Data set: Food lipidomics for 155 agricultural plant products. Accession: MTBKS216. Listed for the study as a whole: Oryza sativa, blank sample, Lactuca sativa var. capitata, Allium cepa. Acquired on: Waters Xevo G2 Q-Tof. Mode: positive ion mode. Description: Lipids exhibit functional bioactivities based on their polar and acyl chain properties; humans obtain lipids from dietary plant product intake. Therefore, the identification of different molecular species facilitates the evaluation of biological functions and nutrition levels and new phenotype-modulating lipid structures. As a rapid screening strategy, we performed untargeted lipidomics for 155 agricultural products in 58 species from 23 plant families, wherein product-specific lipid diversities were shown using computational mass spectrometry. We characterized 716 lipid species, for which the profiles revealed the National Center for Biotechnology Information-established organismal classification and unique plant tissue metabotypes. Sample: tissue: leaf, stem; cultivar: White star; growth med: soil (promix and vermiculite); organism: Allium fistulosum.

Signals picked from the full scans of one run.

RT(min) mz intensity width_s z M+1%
6.22 859.5384 9.9e3 8 - -
6.22 858.5370 5.0e3 9 - -
6.22 751.6382 3.3e3 9 - -
6.25 858.7160 2.1e4 9 1 60
6.25 766.6489 2.1e4 8 1 63
6.25 842.6631 8.1e3 11 1 60
6.29 870.6928 6.7e3 16 - -
6.32 685.6076 5.8e3 7 1 49
6.32 703.6391 4.0e3 7 - -
6.32 430.3751 3.0e3 7 - -
6.32 684.6024 2.8e3 5 - -
6.32 1031.7933 2.2e3 17 - -
6.34 682.6671 7.2e3 11 1 48
6.34 586.5528 3.8e3 5 - -
6.36 648.6044 6.6e4 6 1 49
6.36 613.5697 7.9e3 5 1 41
6.36 630.5956 7.6e3 6 - -
6.36 712.6786 4.8e3 6 1 39
6.36 884.7316 4.8e3 6 1 61
6.36 1173.8743 2.7e3 6 1 42
6.38 737.4746 8.9e3 6 1 56
6.40 694.6679 1.3e4 6 1 45
6.42 553.4369 2.1e4 17 1 44
6.42 552.4298 1.0e4 12 - -
6.47 646.5923 4.4e3 5 1 50
6.49 590.5476 9.5e3 4 1 45
6.49 780.6267 4.4e3 6 1 49
6.49 781.6202 2.1e3 6 - -
6.50 782.6393 3.0e3 10 1 46
6.51 856.6771 9.7e3 8 1 51
6.53 814.6683 1.2e4 5 1 55
6.53 694.6352 6.4e3 5 1 38
6.53 903.5359 2.4e3 5 1 43
6.53 893.5422 1.8e3 8 1 68
6.55 465.4648 3.1e3 21 1 32
6.57 589.5187 5.1e3 6 - -
6.60 696.6856 2.4e4 7 1 47
6.61 860.7331 1.8e4 5 1 57
6.63 397.3806 2.0e3 6 1 24
6.63 865.6893 1.8e3 6 1 47
6.65 758.5643 1.9e3 6 - -
6.71 850.6162 4.9e3 4 1 62
6.77 468.5121 7.2e4 6 1 37
6.77 451.4860 4.8e4 7 1 33
6.77 918.9899 7.6e3 6 - -
6.79 807.5373 2.0e3 7 - -
6.81 716.6685 1.4e4 7 1 54
6.81 391.2836 2.0e3 41 - -
6.85 1034.8232 2.6e3 5 1 47
6.88 864.6299 5.8e4 5 1 65
6.88 486.7683 1.7e3 6 2 60
6.89 922.6828 3.2e3 5 1 69
6.89 1464.9904 2.9e3 16 1 67
6.89 970.5299 1.9e3 4 - -
6.90 485.7673 2.0e3 5 - -
6.96 1010.8482 2.0e3 4 - -
6.96 758.5659 1.8e3 8 - -
6.97 618.5784 3.4e3 5 - -
6.98 618.5848 3.2e3 3 - -
6.98 745.5177 2.5e3 2 - -
7.00 722.6625 8.0e3 5 1 51
7.00 743.5269 3.9e3 4 - -
7.01 654.6520 3.5e4 5 1 55
7.01 619.6150 1.0e4 5 1 47
7.01 636.6418 6.5e3 5 1 48
7.01 745.5272 3.0e3 5 1 51
7.03 766.6471 7.2e3 5 1 59
7.03 855.5207 2.1e3 5 1 45
7.04 535.4267 6.3e3 7 - -
7.06 1010.8328 3.4e3 7 - -
7.08 812.6518 2.4e4 5 1 60
7.08 795.6256 5.4e3 5 1 47
7.08 853.6812 4.0e3 6 1 68
7.10 197.0814 3.0e3 7 - -
7.10 888.7612 2.6e3 8 1 57
7.10 716.6704 2.4e3 6 - -
7.11 768.6619 5.2e4 6 1 63
7.11 1467.0029 5.9e3 13 1 100
7.11 191.1047 1.7e3 5 - -
7.14 857.5326 1.2e4 7 1 48
7.14 751.6343 1.1e4 6 1 46
7.14 750.6270 1.0e4 7 - -
7.14 931.7479 5.7e3 8 - -
7.14 749.6177 2.9e3 8 - -
7.17 890.7198 6.8e4 6 1 63
7.23 882.7297 1.5e4 4 1 71
7.23 594.4769 2.8e3 19 1 53
7.23 971.6022 2.5e3 4 1 51
7.24 840.7043 2.7e3 4 - -
7.26 914.7698 1.8e3 5 - -
7.33 866.7219 2.7e3 6 1 58
7.41 892.7355 1.4e5 5 1 64
7.41 933.7602 1.2e4 5 1 69
7.41 897.6825 3.0e3 6 - -
7.45 784.7286 6.4e3 5 1 67
7.45 873.5936 1.7e3 8 - -
7.46 854.7192 5.2e3 5 1 68
7.51 880.7384 2.4e3 5 1 49
7.51 1008.8375 2.3e3 12 - -
7.53 916.7932 1.0e4 6 1 68
